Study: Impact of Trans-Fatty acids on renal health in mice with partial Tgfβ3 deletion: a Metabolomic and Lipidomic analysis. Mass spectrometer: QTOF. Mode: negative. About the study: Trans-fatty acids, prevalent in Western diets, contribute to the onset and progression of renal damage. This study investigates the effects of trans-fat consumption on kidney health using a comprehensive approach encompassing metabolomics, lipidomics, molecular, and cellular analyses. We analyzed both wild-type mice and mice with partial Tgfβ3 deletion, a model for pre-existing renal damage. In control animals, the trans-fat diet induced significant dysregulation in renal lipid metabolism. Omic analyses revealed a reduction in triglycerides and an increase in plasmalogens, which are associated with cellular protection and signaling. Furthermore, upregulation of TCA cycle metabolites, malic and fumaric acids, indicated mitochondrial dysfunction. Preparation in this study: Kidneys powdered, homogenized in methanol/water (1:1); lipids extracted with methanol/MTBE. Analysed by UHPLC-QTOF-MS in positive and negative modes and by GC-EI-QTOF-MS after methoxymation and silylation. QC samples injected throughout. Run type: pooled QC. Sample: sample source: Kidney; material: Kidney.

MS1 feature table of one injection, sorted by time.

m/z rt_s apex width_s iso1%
150.981 15 8.9e2 26 -
152.994 29 8.9e2 20 -
136.910 37 3.9e3 8 -
163.926 37 2.5e3 4 -
152.896 37 2.3e3 5 -
172.867 37 2.3e3 4 -
90.905 37 2.1e3 5 -
288.936 37 2.1e3 5 -
150.915 37 2.0e3 5 -
437.815 37 1.8e3 4 -
215.866 37 1.8e3 6 -
94.917 37 1.5e3 5 -
138.907 37 1.4e3 5 -
88.970 38 3.9e3 4 -
130.888 38 3.5e3 3 -
159.981 38 3.4e3 4 -
204.980 38 3.3e3 5 -
117.000 38 3.2e3 5 -
295.993 38 2.9e3 6 -
144.944 38 2.9e3 6 -
188.934 38 2.5e3 5 -
680.058 38 2.3e3 5 52
444.020 38 2.2e3 5 -
57.962 38 2.2e3 7 -
272.960 38 2.0e3 4 -
369.012 38 1.9e3 6 -
57.951 38 1.9e3 5 -
70.999 38 1.9e3 7 -
176.949 38 1.8e3 5 -
275.905 38 1.7e3 4 -
340.854 38 1.6e3 5 -
86.953 38 1.6e3 4 -
322.884 38 1.5e3 5 -
350.859 38 1.5e3 8 -
171.876 38 1.5e3 4 -
270.865 38 1.1e3 6 -
130.940 38 9.3e2 5 -
413.003 39 3.6e3 5 33
104.929 39 3.3e3 5 -
375.843 39 2.0e3 4 -
443.830 39 1.9e3 5 -
456.008 39 1.6e3 7 -
117.936 39 1.4e3 4 -
487.021 39 1.2e3 5 -
131.951 39 1.1e3 8 -
666.006 39 1.1e3 5 -
120.940 39 1.0e3 6 -
530.025 39 9.5e2 4 -
470.003 39 8.9e2 5 -
520.912 40 2.1e3 9 -
260.918 40 9.3e2 7 -
378.082 42 3.8e3 6 -
394.054 42 2.3e3 5 -
138.056 42 2.2e3 4 -
101.024 43 3.8e3 6 -
327.030 43 3.7e3 6 -
204.004 43 3.4e3 5 -
150.042 43 3.3e3 4 -
341.008 43 2.6e3 5 -
95.014 43 1.8e3 6 -
149.047 43 1.7e3 4 -
369.099 43 1.4e3 6 -
117.019 43 1.1e3 13 -
332.995 43 1.0e3 8 -
133.015 44 3.9e3 6 -
361.046 44 3.8e3 4 -
94.981 44 3.3e3 6 -
79.958 44 3.3e3 4 -
124.991 44 3.2e3 5 -
466.124 44 3.2e3 5 -
71.014 44 2.9e3 5 -
253.051 44 2.9e3 7 -
484.042 44 2.8e3 4 -
379.086 44 2.6e3 6 -
110.899 44 2.3e3 6 -
85.030 44 2.3e3 7 -
252.991 44 2.2e3 5 -
129.019 44 2.1e3 7 -
140.034 44 1.9e3 4 -
324.094 44 1.8e3 10 -
377.019 44 1.7e3 5 -
103.004 44 1.5e3 4 -
116.036 44 1.5e3 6 -
317.900 44 1.5e3 4 -
287.926 44 1.2e3 5 -
97.030 44 9.4e2 10 -
336.061 45 3.6e3 7 -
528.108 45 3.3e3 5 -
418.028 45 3.2e3 5 -
439.069 45 2.5e3 5 -
205.841 45 2.3e3 5 -
544.082 45 2.2e3 5 -
131.037 45 2.1e3 5 -
279.090 45 2.0e3 9 -
560.151 45 1.9e3 5 -
529.105 45 1.6e3 4 -
207.837 45 1.6e3 6 -
249.879 45 1.5e3 4 -
255.088 45 1.3e3 6 -
500.017 45 1.3e3 4 -
